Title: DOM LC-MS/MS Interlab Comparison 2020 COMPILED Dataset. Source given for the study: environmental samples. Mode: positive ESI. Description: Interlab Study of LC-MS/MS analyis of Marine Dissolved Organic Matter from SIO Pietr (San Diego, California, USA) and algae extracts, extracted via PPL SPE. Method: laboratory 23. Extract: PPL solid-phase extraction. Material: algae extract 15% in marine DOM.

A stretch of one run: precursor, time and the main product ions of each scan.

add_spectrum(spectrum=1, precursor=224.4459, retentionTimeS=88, mz=[218.985, 220.983, 200.974, 219.986, 190.990, 182.964, 202.972, 201.975, 192.987, 191.991, 172.979, 184.961, 219.988, 154.968, 183.964, 221.983], intensity=[100, 28, 27, 24, 18, 15, 7, 6, 6, 6, 5, 5, 3, 3, 3, 3])

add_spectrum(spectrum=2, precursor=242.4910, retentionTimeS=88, mz=[218.985, 220.982, 200.974, 182.964, 190.990, 219.986, 184.961, 191.991, 223.990, 236.960, 201.975, 172.979, 220.974, 218.950, 183.964, 221.983, 235.963, 217.953, 234.963, 158.004, 198.941, 202.972, 216.952, 200.939, 176.969, 199.942], intensity=[100, 50, 40, 26, 15, 11, 10, 9, 9, 8, 8, 7, 7, 6, 6, 6, 5, 5, 5, 5, 5, 4, 4, 4, 3, 3])

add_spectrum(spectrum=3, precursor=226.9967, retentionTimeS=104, mz=[158.965, 188.965, 176.969], intensity=[100, 13, 4])

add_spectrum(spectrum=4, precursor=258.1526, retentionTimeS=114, mz=[252.146, 179.075, 203.054, 176.969, 184.074, 163.061], intensity=[100, 81, 50, 40, 40, 37])

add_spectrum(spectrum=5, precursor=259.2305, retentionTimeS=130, mz=[244.107, 223.109, 213.088, 250.166, 245.110, 212.080, 241.120, 170.082, 211.109, 184.085, 185.093], intensity=[100, 18, 12, 10, 9, 8, 6, 6, 5, 5, 3])

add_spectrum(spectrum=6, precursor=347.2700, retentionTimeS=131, mz=[259.130, 244.107, 260.134, 213.088], intensity=[100, 8, 6, 3])

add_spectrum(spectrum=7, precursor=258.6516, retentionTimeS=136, mz=[180.582, 176.970], intensity=[100, 15])

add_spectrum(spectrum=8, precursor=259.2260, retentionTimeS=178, mz=[244.107, 223.109, 213.088, 245.110, 212.080, 204.088, 241.120, 184.085, 211.109, 170.082, 185.093, 250.166, 224.112], intensity=[100, 23, 16, 10, 9, 9, 8, 7, 7, 7, 4, 4, 3])

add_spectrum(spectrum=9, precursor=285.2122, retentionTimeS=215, mz=[270.123, 236.114, 252.112, 245.151, 186.077, 239.140, 176.969, 197.093], intensity=[100, 56, 48, 36, 35, 27, 24, 22])

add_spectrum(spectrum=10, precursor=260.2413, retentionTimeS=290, mz=[214.109, 160.098, 182.082, 224.093, 186.077, 212.093, 210.077, 200.093, 180.067, 242.104, 215.112, 152.072, 154.087, 184.098, 196.098, 164.072, 178.051, 228.088, 150.056, 225.096, 211.081, 161.101, 183.086], intensity=[100, 25, 25, 23, 17, 14, 14, 12, 11, 11, 10, 9, 8, 5, 5, 4, 4, 3, 2, 2, 2, 2, 2])

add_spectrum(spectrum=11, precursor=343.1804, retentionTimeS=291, mz=[260.114, 214.109, 260.111, 182.082, 242.104, 210.077, 200.093], intensity=[100, 23, 13, 9, 4, 4, 3])

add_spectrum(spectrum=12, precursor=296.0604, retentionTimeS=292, mz=[214.109, 182.082, 260.114, 210.077, 176.969, 294.172], intensity=[100, 10, 10, 10, 6, 6])
